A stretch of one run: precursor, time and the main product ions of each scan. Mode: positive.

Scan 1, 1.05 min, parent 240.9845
162.9734	100
180.9850	43
163.9761	12
166.9713	7
152.8909	7
161.1268	6
104.9729	6
101.0885	6
147.9509	6
138.9962	6
105.0688	5
240.9821	5
136.9997	5
116.9686	5
156.9158	5
95.0836	5
144.9836	5
165.9520	5

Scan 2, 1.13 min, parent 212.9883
137.0004	100
146.0069	65
106.9990	27
176.0066	26
116.0049	23
97.9947	16
147.0041	15
136.9224	6
98.9942	6
155.0150	6
138.0003	6
177.0102	6
89.9782	6
125.0119	5
195.0360	5
107.9975	4

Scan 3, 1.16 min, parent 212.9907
137.0011	100
146.0047	58
116.0057	33
176.0065	30
97.9933	27
106.9994	26
177.0104	9
142.0057	8
182.9853	8
170.9623	8
135.0501	7
157.9515	6
211.0925	6
153.1095	6
107.9975	6
132.9096	6
147.0103	5
167.1071	5

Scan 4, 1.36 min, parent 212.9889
137.0008	100
146.0067	82
106.9984	48
176.0082	41
97.9944	36
116.0054	28
176.9996	12
125.9840	12
135.0497	9
136.9621	9
117.0011	8
197.0311	8
101.9485	8
138.0004	8
137.0972	8
125.0075	8
147.0056	8
136.8573	7

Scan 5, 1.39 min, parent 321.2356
162.9742	100
240.9876	56
180.9854	33
242.9833	18
321.2387	9
259.0021	9
164.9699	7
241.9912	6
163.9754	6
319.2208	5
166.9652	5
244.9758	4
201.0855	4

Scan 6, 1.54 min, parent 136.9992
106.9996	100
97.9931	84
116.0044	78
110.9963	12
121.9755	9
107.9966	9
119.0122	8
115.9010	7
125.0062	7
105.9802	7
101.9927	6
117.0057	6
98.9902	6
110.0547	6
119.9966	6
129.0062	6
90.9796	6
99.9887	6

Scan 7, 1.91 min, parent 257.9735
178.9465	100
134.9568	26
197.9699	16
179.9634	15
196.9555	15
256.2662	13
180.9347	11
136.9785	9
161.1342	9
198.9635	9
218.9413	9
237.1233	9
118.9245	8
182.9435	8
212.9794	8
175.9529	8
188.0599	7
121.0061	7

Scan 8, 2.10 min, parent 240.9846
162.9730	100
180.9822	38
182.9799	12
164.9667	10
135.1212	8
198.0322	8
165.0374	7
134.9432	7
193.9922	7
134.0661	7
223.1285	7
163.0053	7
127.0785	7
101.9624	7
217.9596	6
160.0217	6
184.0313	6
80.8798	6

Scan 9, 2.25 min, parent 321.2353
162.9741	100
240.9890	47
180.9824	23
321.2368	13
164.9684	12
242.9837	10
163.9772	7
241.9922	7
319.2431	6
176.9944	5
184.9831	5
165.9747	5
143.0870	5
168.9854	5
98.0540	5
266.1612	5
204.0000	5
299.0858	4

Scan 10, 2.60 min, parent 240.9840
162.9738	100
240.9841	18
180.9845	17
164.9631	12
174.0306	8
199.0022	8
225.9105	8
235.0677	8
193.9034	7
163.9754	7
229.1435	7
239.1217	7
179.1078	6
203.1448	6
186.9230	6
214.9057	6
233.0005	6
222.1514	6

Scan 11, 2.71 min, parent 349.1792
349.1838	100
347.1757	13
265.2460	8
227.0698	7
278.1831	7
302.7195	7
193.9978	6
291.0648	6
191.0421	6
138.0284	6
145.0996	6
214.1044	6
237.1136	6
272.1256	6
252.9840	6
269.0060	6
347.2536	6
154.9818	5

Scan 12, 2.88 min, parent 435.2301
435.2361	100
375.2140	19
376.2178	6
211.0578	4
161.0991	4
223.1019	4
433.2447	4
358.0894	4
433.0252	4
138.0635	4
265.9304	4
126.9933	3
366.2851	3
221.0844	3
417.1876	3
233.1679	3
327.9648	3
155.0710	3

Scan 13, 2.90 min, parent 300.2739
300.2778	100
140.1428	8
211.0610	4
298.1393	4
223.0929	3
264.2298	3
291.1055	3
202.8927	3
119.0566	2
191.1863	2
273.0916	2
151.0064	2
215.8903	2
119.8941	2
157.1222	2
171.0455	2
197.0986	2
256.8509	2

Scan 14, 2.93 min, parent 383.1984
381.1880	100
223.0945	24
337.1629	19
365.1905	9
181.0816	7
315.0867	7
163.0715	7
348.1976	6
125.9325	6
254.9916	6
307.1501	5
155.0716	5
338.1660	5
363.1774	5
251.1211	5
290.1519	5
381.3130	5
189.0405	5

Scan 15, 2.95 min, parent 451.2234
451.2299	100
374.2103	22
373.1976	22
229.0835	14
391.2101	14
434.2207	13
433.2174	13
376.2120	13
449.7144	13
375.2219	12
419.1981	12
449.2130	12
251.1324	11
260.1978	11
285.0928	10
333.1059	10
300.2660	10
229.1402	9

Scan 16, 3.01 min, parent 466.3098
412.2850	100
430.2960	55
413.2848	32
448.3050	26
337.2515	23
431.3015	22
338.2557	16
253.1456	13
187.1456	13
267.1782	13
209.1324	12
211.1519	12
227.1443	12
159.1173	11
312.0915	9
463.2257	9
293.2213	9
280.2066	8

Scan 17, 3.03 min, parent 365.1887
365.1938	100
319.1498	18
363.1768	10
205.0844	9
363.1429	5
347.1819	5
320.1521	5
233.1177	4
329.1844	4
292.1970	4
237.1099	4
363.2147	4
207.1014	3
221.1136	3
303.1930	3
294.1493	3
287.0468	3
229.0777	3

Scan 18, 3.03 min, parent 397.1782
397.1835	100
237.0710	22
249.1114	15
351.1418	14
320.2017	9
184.9695	8
207.1038	8
119.0437	8
279.1202	8
309.0984	8
148.0880	8
158.0918	7
180.9827	7
318.1409	7
295.1160	7
327.1403	7
240.1389	7
313.1754	7

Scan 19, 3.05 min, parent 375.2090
373.1936	100
357.2043	60
373.1192	49
211.0694	47
358.2099	41
119.0849	40
295.1466	38
185.0831	37
298.9641	37
129.0447	36
241.1421	36
55.0727	35
189.0895	35
189.1282	35
278.1168	34
373.0884	34
266.2681	33
287.1711	33

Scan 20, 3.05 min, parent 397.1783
397.1804	100
395.2059	16
250.1245	15
237.0686	15
181.0882	14
335.2234	14
347.1831	13
379.1707	13
395.1670	12
247.1008	11
289.1453	10
321.1838	10
293.1295	10
352.1463	10
127.1212	10
135.0912	10
280.1353	10
169.0189	9

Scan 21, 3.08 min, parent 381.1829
379.1735	100
365.1940	70
221.0788	39
207.0993	36
347.1889	27
348.2127	26
379.2096	26
231.0698	23
366.2066	21
251.1213	18
195.1014	18
223.1012	17
265.1068	16
347.1493	16
304.1548	16
267.1228	15
335.1475	15
137.0575	15

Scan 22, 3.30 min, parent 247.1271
204.1100	100
211.0625	68
203.1019	65
165.9746	52
168.9905	48
185.1176	48
191.0819	46
209.1064	44
198.0744	44
97.1025	43
174.0699	43
151.0456	42
231.1849	42
185.9505	40
151.1215	40
174.1044	40
176.0319	40
197.1093	40

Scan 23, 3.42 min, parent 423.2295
423.2342	100
421.2162	16
379.2128	15
277.1008	11
377.1907	11
347.1788	10
407.2334	10
237.1457	10
293.1678	10
335.1804	10
275.1641	9
180.9985	9
403.2057	9
321.1762	8
345.2220	8
151.0332	8
213.0951	8
292.1609	7

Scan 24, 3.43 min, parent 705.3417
365.1940	100
207.0994	38
366.1972	18
261.1452	11
319.1505	10
208.1004	8
211.0637	7
363.1459	6
381.1614	5
331.1856	5
305.1068	5
227.0631	4

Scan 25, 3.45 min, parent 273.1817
273.1855	100
271.1877	68
161.0953	15
105.0687	14
163.1118	13
128.0630	13
109.0984	11
132.0883	11
147.1188	11
145.1009	10
256.1783	10
107.0832	10
119.0844	10
207.1305	10
175.1088	9
195.1150	9
231.1769	8
173.1305	8

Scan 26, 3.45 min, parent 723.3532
211.0644	100
363.1469	66
229.0742	63
365.1913	62
241.0755	45
223.0642	42
381.1603	39
275.0926	29
305.1012	29
193.0552	26
230.0775	22
247.0849	21
212.0663	19
323.1162	19
181.0527	18
289.1123	18
382.1663	18
237.0798	17

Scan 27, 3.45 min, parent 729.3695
387.1752	100
283.1284	33
365.1892	29
229.0818	27
385.1685	19
388.1775	15
366.1935	14
230.0878	14
237.0789	13
729.3640	13
225.1217	11
383.2156	11
294.1182	11
116.9940	10
196.0767	10
239.0542	10
433.1740	10
369.1650	10

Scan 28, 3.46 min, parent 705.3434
365.1935	100
207.0987	55
366.1949	26
261.1447	14
319.1503	13
211.0641	7
363.1470	7
208.1047	6
262.1475	5
205.0818	5
331.1891	5
221.1123	4

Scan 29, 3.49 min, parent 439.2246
439.2299	100
393.1865	22
405.2251	14
437.2134	13
237.1456	12
238.1505	11
407.2409	10
138.0608	9
323.1285	9
381.1551	9
211.0228	8
335.1828	8
285.1195	8
343.8255	8
225.0354	7
258.1183	7
301.1043	7
347.1612	7

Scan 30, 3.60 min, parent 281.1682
203.1013	100
208.1403	47
223.1264	47
261.1839	45
149.0901	37
171.1208	33
239.1229	33
273.1044	33
241.8189	33
204.1054	31
233.1918	30
162.9742	29
192.0648	29
265.0836	28
215.1800	28
129.0907	27
144.0902	27
149.1095	27

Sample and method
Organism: Cyanobacteria
MS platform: maXis
Preparation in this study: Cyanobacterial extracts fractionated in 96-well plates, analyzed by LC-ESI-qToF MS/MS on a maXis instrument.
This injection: method: LC-ESI-qToF MS/MS, maXis
Project: Cyanobacteria
Repository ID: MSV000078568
